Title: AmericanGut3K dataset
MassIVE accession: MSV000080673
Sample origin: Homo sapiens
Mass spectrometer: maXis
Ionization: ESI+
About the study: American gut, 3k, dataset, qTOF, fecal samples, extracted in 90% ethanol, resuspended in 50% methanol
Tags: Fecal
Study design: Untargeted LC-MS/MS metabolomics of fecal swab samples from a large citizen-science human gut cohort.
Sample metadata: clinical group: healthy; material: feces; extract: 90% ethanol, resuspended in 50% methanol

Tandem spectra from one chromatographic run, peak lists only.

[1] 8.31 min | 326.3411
strong, > 10 %: [326.3444]
weak, ≤ 10 %: [171.1183 257.2278 229.1959 99.0466 189.1297 284.2878 145.0503 281.2044 307.2840]

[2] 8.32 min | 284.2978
strong, > 10 %: [284.2945 81.0708]
weak, ≤ 10 %: [195.1669 237.2234 282.2754 240.2659 227.1443]

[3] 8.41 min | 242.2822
strong, > 10 %: [242.2859 85.1012]
weak, ≤ 10 %: [113.1311 99.1160 159.1241]

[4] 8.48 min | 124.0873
strong, > 10 %: [124.0872]
weak, ≤ 10 %: [107.0554]

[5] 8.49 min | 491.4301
strong, > 10 %: [311.2953 491.4246 89.0608 239.1463 312.2974 133.0878]
weak, ≤ 10 %: [111.1151 81.0669 99.1151 433.3624 489.3222 321.1316 107.0696 283.2691]

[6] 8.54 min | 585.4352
strong, > 10 %: [585.4323 227.2012]
weak, ≤ 10 %: [582.4059 175.1341 312.2955 583.3955 311.2951 283.2625 97.1034 228.2013 582.8998 117.0926 89.0625 133.0931]

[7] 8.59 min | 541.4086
strong, > 10 %: [541.4073 227.2021]
weak, ≤ 10 %: [539.4111 175.1399 311.2951 539.4946 171.1394 99.0773 482.7835 539.1138 343.2650 538.4427 117.0897 256.2711]

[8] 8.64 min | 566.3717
strong, > 10 %: [566.3742 227.1980 282.2800 117.0902 310.3003 311.2869]
weak, ≤ 10 %: [171.1404 564.3875 283.2627 183.1727 175.1380 233.1753 228.2073 255.2401]

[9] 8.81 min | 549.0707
strong, > 10 %: [117.0928 175.1332 171.1371 118.0938 255.2303 137.1069 233.1718 227.1963 133.0887 135.1035 204.1555]
weak, ≤ 10 %: [291.2314 176.1387 79.0641]

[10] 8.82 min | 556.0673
strong, > 10 %: [553.4052 117.0906 175.1344 186.1248 554.4119 233.1736 271.2059 227.2041 291.2183 146.1071 215.1451 99.0817 264.2667 253.1813]

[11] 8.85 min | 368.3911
strong, > 10 %: [368.3902 366.3783]
weak, ≤ 10 %: [296.1613 183.1866 200.2065 349.2713 350.3088 141.0674 366.2408 117.0698 349.3278 351.3076 366.3222 173.1700]

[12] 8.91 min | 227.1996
strong, > 10 %: [114.0546 167.1102 97.1025 111.1182 83.0888 85.0988 175.1505 184.2040]

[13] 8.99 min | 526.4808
strong, > 10 %: [236.2381 508.4772 224.2365 490.4624 254.2467 509.4737 478.4678 237.2473 264.2694 190.9025 311.2875 109.1052 510.4765 97.0967]

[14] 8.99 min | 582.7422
strong, > 10 %: [117.0920 255.2308 175.1331 548.5329 99.0815 81.0315 233.1770 284.3029 566.5435 282.2766 549.5325 283.2563 89.0580 467.3014]

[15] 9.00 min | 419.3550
strong, > 10 %: [153.0553 419.3533 154.0565]
weak, ≤ 10 %: [141.0496 414.2277 227.1988 417.4437 147.1167 216.1802 83.0869 417.3185 417.2298 125.0631 98.9819]

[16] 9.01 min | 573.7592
strong, > 10 %: [117.0907 175.1357 571.4260 233.1769 186.1253 215.1469 108.0855 81.0327 244.1645 331.2159]
weak, ≤ 10 %: [99.0792 352.2571 176.1372 274.1669]

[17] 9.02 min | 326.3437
strong, > 10 %: [326.3422]
weak, ≤ 10 %: [324.3230 88.0775 111.1187 261.9029 144.9932 308.3244 310.3131 95.0482 292.2060 324.2715]

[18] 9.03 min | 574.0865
strong, > 10 %: [117.0928 175.1329 215.1442 233.1745 571.4225 227.2010 99.0808 115.0763 87.0431 389.2461 572.4315 146.1094 186.1242 81.0292]

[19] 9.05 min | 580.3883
strong, > 10 %: [580.3881 255.2310 227.2021 283.2639 117.0905 175.1307 282.2816 215.1473 186.1266 559.4667 310.3082 296.2637 577.3936 244.1695]

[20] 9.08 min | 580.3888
strong, > 10 %: [580.3886 227.1988 310.3039 487.3214 351.2208 215.1472 233.1823 282.2875 535.5176 283.2615 280.2713 101.0584 175.1328 578.5057]

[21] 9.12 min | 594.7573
strong, > 10 %: [117.0921 175.1353 311.3038 233.1758 313.2781 339.2889 79.0652 101.0607 310.3102 227.1996 349.2609 215.1462 337.2775 265.2571]

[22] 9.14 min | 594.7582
strong, > 10 %: [117.0917 175.1309 311.2913 313.2794 233.1785 146.1121 186.1232 215.1429 137.1083 149.1341 575.4955 118.0948 273.1825 244.1668]

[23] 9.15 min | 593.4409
strong, > 10 %: [117.0913 175.1339 215.1473 204.1579 146.1123 310.3081 311.2926 81.0320 233.1772 244.1634 221.1555 186.1256 99.0812 101.0948]

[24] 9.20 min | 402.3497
strong, > 10 %: [402.3501 137.0600 177.0915 138.0687 136.0517]
weak, ≤ 10 %: [191.1067 150.0678 151.0761 163.0778 124.0527 178.0975 205.1237 109.1043 115.0536]

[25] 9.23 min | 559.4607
strong, > 10 %: [227.2015 283.2614 228.2037 255.2321 171.1369]
weak, ≤ 10 %: [199.1719 124.0886 256.2303 284.2633 557.3484]

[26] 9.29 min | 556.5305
strong, > 10 %: [556.5345 538.5212 270.2800 539.5255 252.2689 520.5059 271.2825]
weak, ≤ 10 %: [521.5121 268.2616 554.4295 288.2877 266.2943 312.2844 540.5211]

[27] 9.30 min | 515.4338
strong, > 10 %: [227.2014 255.2322 228.2024 283.2605 265.2667 84.0459]
weak, ≤ 10 %: [494.5065 435.3638 200.1785 81.0313 512.3899 336.1915 255.2818 408.3768]

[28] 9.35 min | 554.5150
strong, > 10 %: [554.5187 536.5014 282.2788 538.5221 270.2780 266.2838 539.5253 272.2538 284.2992 537.5023 520.5053 264.2708 252.2682 227.1954]

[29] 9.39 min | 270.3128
strong, > 10 %: [270.3142 216.8104 135.1059]
weak, ≤ 10 %: [176.1517]

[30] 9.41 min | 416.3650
strong, > 10 %: [151.0762 416.3669 150.0677 177.0965 152.0777 414.3108 191.1093 205.1202]
weak, ≤ 10 %: [176.0877 123.0767 177.1597 164.0908 99.1182 175.1282]

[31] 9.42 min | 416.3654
strong, > 10 %: [416.3640 151.0755 150.0690 152.0810 191.1065]
weak, ≤ 10 %: [177.0903 205.1246 138.0677 414.3797 122.0748 414.2962 413.3888 175.1081 123.0774]

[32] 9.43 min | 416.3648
strong, > 10 %: [416.3652 151.0757 191.1067 150.0676]
weak, ≤ 10 %: [152.0806 177.0906 192.1111 205.1207 123.0798 165.0884 219.1400 83.0843 164.0851]

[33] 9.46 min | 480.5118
strong, > 10 %: [480.5146 98.9863]
weak, ≤ 10 %: [478.3919 477.4134 97.1019 436.3867 465.3984 438.8092 183.2085 419.3704 184.1187 145.0875 85.0999 81.0691]

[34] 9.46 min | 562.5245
strong, > 10 %: [264.2677 544.5073 282.2788 310.3081 559.3821 545.5152 560.3774 262.2498 526.4965 280.2602 263.2602 311.3148 283.2833 311.2898]

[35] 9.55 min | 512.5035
strong, > 10 %: [494.4970 512.5004 256.2640 495.5019 284.2963 238.2528 98.9828 257.2686 229.2375 133.0844 302.2905 227.2135]
weak, ≤ 10 %: [117.9529 494.4232]

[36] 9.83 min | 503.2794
strong, > 10 %: [457.2800 501.3711 458.2749 500.3634 501.3334 501.4096 183.1178 202.0808 135.1194 500.4835 270.3108 400.2346 115.0410 264.2464]

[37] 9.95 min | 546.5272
strong, > 10 %: [264.2687 543.3887]
weak, ≤ 10 %: [282.2766 252.2678 544.4058 81.0314 250.2572 253.2630 111.0553 268.2584 311.2886 398.3131 488.4737 265.2821]

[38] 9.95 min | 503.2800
strong, > 10 %: [503.2760 501.3881 399.2313 457.2749 501.3509]
weak, ≤ 10 %: [468.4591 309.2296 405.6883 253.1386 486.3466 501.4632 311.2943 373.1658 397.8000]

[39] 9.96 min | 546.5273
strong, > 10 %: [264.2683 546.5307 543.3934 252.2692 265.2697 253.2716]
weak, ≤ 10 %: [280.3107 195.1101 217.1448 311.3004 544.3812 298.8205 236.0562 236.2384]

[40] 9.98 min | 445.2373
strong, > 10 %: [445.2412 443.3085 399.2413]
weak, ≤ 10 %: [98.1018 126.0268 81.0650 318.0123 111.1144 234.1279 443.2528 267.2891 443.3764 189.1219 442.3573]

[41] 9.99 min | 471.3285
strong, > 10 %: [471.3331 298.1289 469.4136]
weak, ≤ 10 %: [468.3236 98.9859 130.8719 156.9874 427.2571 220.1070 468.5411 468.4221 469.3400 468.9814]

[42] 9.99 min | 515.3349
strong, > 10 %: [513.3716 388.3174 205.1625 211.1643 394.7166 87.0455 205.0865 257.2637 513.4088 313.2009 513.3427 235.0523 469.3206 469.3464]

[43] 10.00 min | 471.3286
strong, > 10 %: [471.3294 356.3933]
weak, ≤ 10 %: [399.3898 469.3578 289.1471 424.3921 469.2160 469.3228 214.1219 469.5545 83.0492 468.4205 442.7242]

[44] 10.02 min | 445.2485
strong, > 10 %: [443.2943 443.3358 399.2383 139.0759 341.1789 443.4091 440.1757 441.9796 429.3715 404.3939 136.0880 205.8930 442.4034 443.2042]

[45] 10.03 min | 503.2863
strong, > 10 %: [503.2844 457.2807 501.3765]
weak, ≤ 10 %: [501.3346 83.9606 458.2852 139.0750 107.9648 277.1400 354.2860 400.2488 445.3507 501.5365 133.0987]

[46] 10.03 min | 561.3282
strong, > 10 %: [561.3278 559.3838 264.2693 546.5303 282.2825 515.3207 559.5227 265.2646]
weak, ≤ 10 %: [436.9920 516.2018 108.0965 558.5219 514.3884 547.5263]

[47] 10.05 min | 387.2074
strong, > 10 %: [385.2499 384.2661 341.1883 99.0770 87.0452 385.2845 385.3384 285.0112 343.1992]

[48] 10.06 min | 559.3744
strong, > 10 %: [559.3798 557.3627 515.3214 457.2855 87.0446 372.2272 263.1917 457.2415 147.1189 204.1263]
weak, ≤ 10 %: [219.1392 513.3143 171.1426 439.3181]

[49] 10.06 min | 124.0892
strong, > 10 %: [124.0866 123.9655]
weak, ≤ 10 %: [123.0959 124.0404 123.0671]

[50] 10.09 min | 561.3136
strong, > 10 %: [559.3829 515.3218 265.2681]
weak, ≤ 10 %: [284.2979 457.2673 264.2716 121.1030 236.1466 559.4935 262.2515 516.3102 107.0878 339.3004 516.5162]

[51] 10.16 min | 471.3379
strong, > 10 %: [468.5406 468.4375 81.0740 332.3992 98.9847 177.1095 250.1038 468.2637 469.5300 414.8259 428.9887]

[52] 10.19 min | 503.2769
strong, > 10 %: [458.2798 501.3957 84.0463 165.0930 501.3126 462.9785 444.4649 457.2575 250.1936 437.1963 175.1294 483.3418 319.1380]

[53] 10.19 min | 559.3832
strong, > 10 %: [559.3825 283.2574 87.0457]
weak, ≤ 10 %: [515.3293 557.3694 471.3367 468.3001 475.5412 238.1861 203.1261 229.1899 476.3133 543.5179 201.1639]

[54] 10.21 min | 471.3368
strong, > 10 %: [469.4260 299.1787 213.1727 469.4789 447.8083 468.4584 468.4186 233.1756 233.1978 469.3372 231.2527 187.0900 433.1843 469.2546]

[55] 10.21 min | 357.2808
strong, > 10 %: [357.2782 161.1345 135.1191 257.2361 295.2475 302.2024 149.1070]
weak, ≤ 10 %: [83.0810 175.1500 195.1065 262.1914 339.2681 247.1720 187.1479]

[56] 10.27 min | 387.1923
strong, > 10 %: [385.2619 341.1866 255.1238 283.2705 323.9634 339.2346 381.2874 227.0903 385.3849 233.2359]

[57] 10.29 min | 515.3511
strong, > 10 %: [512.4586 177.1162 512.3817 87.0442 256.2605 471.3309 429.1877 469.3099 512.5436 473.2717 513.4327 512.5061 128.1014 363.7871]

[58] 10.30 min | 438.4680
strong, > 10 %: [438.4672 98.9848 100.9895 186.1849]
weak, ≤ 10 %: [359.2359 81.0685 166.0845 87.0424 436.3792 314.1313 268.1711 321.3032 116.9918 187.1344]

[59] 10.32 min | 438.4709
strong, > 10 %: [438.4718 98.9838 116.9923 119.0028 379.2012 284.2969]
weak, ≤ 10 %: [117.0798 436.4600 227.1968 140.9976 178.1624 109.1002 220.2145 436.1979]

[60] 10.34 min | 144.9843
strong, > 10 %: [121.9662 144.9822 131.9595]
weak, ≤ 10 %: [123.9672 103.9542]

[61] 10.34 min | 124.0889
strong, > 10 %: [124.0872 123.9623]
weak, ≤ 10 %: [123.0805]

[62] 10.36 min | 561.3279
strong, > 10 %: [561.3214 559.3836 559.5269 515.3146 463.8244]
weak, ≤ 10 %: [281.2195 558.5695 263.2370 117.0949 310.3183 376.0819 514.0742 248.2300 469.2875]

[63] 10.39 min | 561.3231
strong, > 10 %: [561.3260 559.3834 559.5148]
weak, ≤ 10 %: [515.3016 327.3249 247.2370 559.2992 125.1380 256.8278 111.1208 227.1281 457.2530 558.9174 167.1465]

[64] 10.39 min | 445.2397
strong, > 10 %: [445.2437 443.2967 443.3327 421.1492]
weak, ≤ 10 %: [429.2361 399.2405 203.0225 83.0857 353.6787 295.2373 400.3612 121.1035 402.0190 341.1895]

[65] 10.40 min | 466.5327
strong, > 10 %: [466.5364 421.3444]
weak, ≤ 10 %: [89.0585 109.0995 424.2397 270.3083 419.1888 464.5240 381.8011 464.3647 311.2834]

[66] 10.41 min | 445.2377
strong, > 10 %: [445.2397 443.2973 443.3356]
weak, ≤ 10 %: [442.4304 85.0654 399.2453 353.6657 363.7558 310.2122 205.0848 442.2844]

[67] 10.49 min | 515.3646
strong, > 10 %: [515.3607 470.3247 512.5175 276.2665 84.0426]
weak, ≤ 10 %: [467.2177 275.8035 190.8711 512.4074 472.1679 513.3390 513.0500 427.2396]

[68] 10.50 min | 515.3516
strong, > 10 %: [515.3516]
weak, ≤ 10 %: [513.3401 153.1695 383.7475 83.0865 256.2632 513.4099 507.8033 512.4078 270.1844 512.3837 376.9900 472.3287]

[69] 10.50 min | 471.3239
strong, > 10 %: [469.0244 469.3113 450.8075 84.0453 85.1005 89.0588 296.1796 453.3102 454.2567 131.0845 220.2187 313.0282 451.3614 469.4193]
